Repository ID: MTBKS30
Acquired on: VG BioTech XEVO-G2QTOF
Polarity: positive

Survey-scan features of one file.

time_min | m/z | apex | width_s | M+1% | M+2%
5.28 | 593.291 | 5.6e2 | 1 | - | -
5.28 | 709.315 | 7.0e2 | 2 | - | -
5.28 | 547.192 | 6.3e2 | 1 | - | -
5.28 | 415.189 | 5.4e2 | 1 | - | -
5.29 | 344.150 | 9.5e2 | 2 | - | -
5.29 | 547.259 | 7.6e2 | 2 | - | -
5.29 | 549.207 | 6.3e2 | 1 | - | -
5.29 | 830.305 | 5.9e2 | 2 | - | -
5.29 | 533.275 | 5.3e2 | 1 | - | -
5.29 | 467.245 | 8.3e2 | 1 | - | -
5.29 | 592.268 | 7.1e2 | 1 | - | -
5.29 | 303.232 | 1.4e3 | 3 | - | -
5.29 | 305.248 | 8.7e2 | 2 | - | -
5.29 | 682.244 | 5.6e2 | 2 | - | -
5.29 | 203.179 | 7.9e2 | 3 | - | -
5.29 | 319.233 | 5.9e2 | 1 | - | -
5.30 | 484.227 | 5.1e2 | 1 | - | -
5.30 | 469.259 | 8.6e2 | 1 | 34 | -
5.30 | 467.228 | 8.4e2 | 1 | 41 | -
5.30 | 592.299 | 7.3e2 | 1 | - | -
5.30 | 451.237 | 5.6e2 | 1 | - | -
5.30 | 397.128 | 8.1e2 | 1 | 33 | -
5.30 | 552.290 | 5.6e2 | 3 | - | -
5.30 | 487.270 | 5.0e2 | 2 | - | -
5.30 | 215.179 | 8.7e2 | 5 | - | -
5.30 | 451.247 | 8.5e2 | 3 | 43 | -
5.30 | 547.242 | 6.7e2 | 2 | - | -
5.30 | 321.244 | 6.5e2 | 2 | - | -
5.30 | 1202.472 | 9.8e2 | 1 | - | -
5.30 | 486.260 | 5.8e2 | 1 | - | -
5.31 | 569.303 | 5.1e2 | 1 | - | -
5.31 | 1070.492 | 5.2e2 | 0 | - | -
5.31 | 467.237 | 1.5e3 | 1 | - | -
5.31 | 567.213 | 7.6e2 | 1 | - | -
5.31 | 451.256 | 7.1e2 | 1 | - | -
5.31 | 469.246 | 6.1e2 | 1 | - | -
5.31 | 533.252 | 5.9e2 | 2 | - | -
5.31 | 848.316 | 5.3e2 | 1 | - | -
5.31 | 1071.479 | 5.0e2 | 3 | - | -
5.31 | 449.227 | 9.4e2 | 1 | - | -
